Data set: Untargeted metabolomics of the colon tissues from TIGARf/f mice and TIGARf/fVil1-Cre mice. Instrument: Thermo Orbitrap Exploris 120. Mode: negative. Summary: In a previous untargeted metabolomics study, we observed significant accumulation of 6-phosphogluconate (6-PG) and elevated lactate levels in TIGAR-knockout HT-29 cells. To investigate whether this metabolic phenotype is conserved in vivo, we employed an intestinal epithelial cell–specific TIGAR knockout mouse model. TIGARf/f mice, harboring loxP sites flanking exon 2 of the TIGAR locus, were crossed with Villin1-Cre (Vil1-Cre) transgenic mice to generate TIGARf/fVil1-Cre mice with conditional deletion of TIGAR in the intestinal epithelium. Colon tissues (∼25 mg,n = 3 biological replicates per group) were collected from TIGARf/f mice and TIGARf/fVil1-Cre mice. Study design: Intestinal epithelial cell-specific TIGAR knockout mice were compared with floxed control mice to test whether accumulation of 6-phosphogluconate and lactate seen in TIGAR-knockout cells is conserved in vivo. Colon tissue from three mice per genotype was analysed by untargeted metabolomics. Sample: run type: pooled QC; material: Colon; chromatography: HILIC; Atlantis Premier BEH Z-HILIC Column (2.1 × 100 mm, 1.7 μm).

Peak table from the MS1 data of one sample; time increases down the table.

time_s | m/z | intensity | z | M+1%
524 | 83.0251 | 4.3e5 | - | -
524 | 468.9456 | 2.3e4 | - | -
525 | 88.0404 | 5.2e5 | - | -
525 | 352.9449 | 5.3e4 | - | -
525 | 604.9033 | 2.9e4 | - | -
525 | 116.9286 | 3.4e5 | - | -
525 | 134.0472 | 3.3e5 | - | -
526 | 113.0550 | 1.1e5 | - | -
526 | 126.9052 | 2.6e5 | - | -
526 | 119.9470 | 1.9e5 | - | -
526 | 120.0316 | 1.7e5 | - | -
526 | 114.0561 | 1.3e5 | - | -
526 | 519.9260 | 3.4e4 | - | -
526 | 179.0561 | 2.2e5 | - | -
526 | 88.0404 | 4.9e5 | - | -
527 | 74.0247 | 1.9e5 | - | -
527 | 143.9914 | 3.7e5 | - | -
527 | 215.8377 | 2.3e4 | - | -
527 | 525.8746 | 2.3e4 | - | -
527 | 98.9491 | 1.6e5 | - | -
528 | 310.9350 | 2.7e4 | - | -
528 | 305.2487 | 4.0e4 | - | -
528 | 119.9470 | 2.0e5 | - | -
528 | 154.9474 | 2.0e5 | - | -
528 | 224.8035 | 2.4e4 | - | -
529 | 88.0404 | 4.6e5 | - | -
529 | 143.9914 | 3.5e5 | - | -
529 | 128.0353 | 2.9e5 | - | -
529 | 101.0608 | 2.2e5 | - | -
529 | 586.8915 | 5.2e4 | - | -
529 | 74.0247 | 1.9e5 | - | -
529 | 212.0751 | 1.4e5 | - | -
529 | 538.9320 | 4.1e4 | - | -
529 | 119.9470 | 2.0e5 | - | -
530 | 120.0316 | 1.6e5 | - | -
531 | 128.0353 | 2.9e5 | - | -
531 | 554.9059 | 2.7e4 | - | -
531 | 535.8999 | 2.6e4 | - | -
531 | 113.0357 | 2.5e4 | - | -
531 | 143.9914 | 3.2e5 | - | -
531 | 453.8967 | 2.6e4 | - | -
532 | 116.9286 | 3.8e5 | - | -
532 | 371.9508 | 5.1e4 | - | -
532 | 212.0750 | 1.3e5 | - | -
532 | 135.0313 | 4.8e4 | - | -
532 | 179.0561 | 1.8e5 | - | -
532 | 120.0316 | 1.8e5 | - | -
533 | 134.0472 | 2.9e5 | - | -
533 | 437.9227 | 5.5e4 | - | -
533 | 83.0251 | 3.9e5 | - | -
533 | 94.9806 | 1.4e5 | - | -
533 | 501.9138 | 5.0e4 | - | -
533 | 289.9483 | 1.4e5 | - | -
533 | 249.9557 | 9.2e4 | - | -
533 | 432.9099 | 3.2e4 | - | -
534 | 143.9915 | 3.0e5 | - | -
534 | 134.0472 | 2.7e5 | - | -
534 | 146.9621 | 3.8e4 | - | -
534 | 305.9222 | 2.6e4 | - | -
534 | 293.0030 | 2.3e4 | - | -
534 | 184.9612 | 2.9e4 | - | -
534 | 154.9474 | 1.9e5 | - | -
534 | 74.0247 | 1.8e5 | - | -
534 | 116.0717 | 1.2e5 | - | -
534 | 128.0353 | 3.2e5 | - | -
534 | 389.9169 | 3.3e4 | - | -
535 | 183.0047 | 8.7e4 | - | -
535 | 88.0404 | 5.1e5 | - | -
536 | 119.9469 | 1.8e5 | - | -
536 | 517.8878 | 3.5e4 | - | -
536 | 392.9374 | 2.7e4 | - | -
536 | 116.9286 | 3.8e5 | - | -
536 | 83.0251 | 3.7e5 | - | -
536 | 74.0247 | 1.8e5 | - | -
536 | 374.9254 | 3.5e4 | - | -
536 | 626.8839 | 2.5e4 | - | -
537 | 128.0353 | 3.1e5 | - | -
537 | 368.9189 | 2.5e4 | - | -
537 | 101.0608 | 2.2e5 | - | -
537 | 355.9194 | 4.4e4 | - | -
537 | 559.8727 | 2.6e4 | - | -
538 | 83.0251 | 3.7e5 | - | -
538 | 119.9470 | 1.9e5 | - | -
538 | 270.9424 | 4.4e4 | - | -
539 | 134.0472 | 3.0e5 | - | -
539 | 194.9058 | 1.4e5 | - | -
539 | 207.9451 | 3.8e4 | - | -
539 | 85.0043 | 2.8e5 | - | -
539 | 126.9051 | 2.7e5 | - | -
539 | 480.9270 | 2.8e4 | - | -
539 | 135.0201 | 2.4e4 | - | -
540 | 74.0247 | 1.8e5 | - | -
540 | 120.0316 | 1.6e5 | - | -
540 | 371.8934 | 2.5e4 | - | -
540 | 398.9237 | 6.3e4 | - | -
540 | 350.9066 | 4.8e4 | - | -
540 | 265.9038 | 3.4e4 | - | -
540 | 219.1754 | 3.3e4 | - | -
541 | 119.9470 | 2.0e5 | - | -
541 | 307.9144 | 6.9e4 | - | -
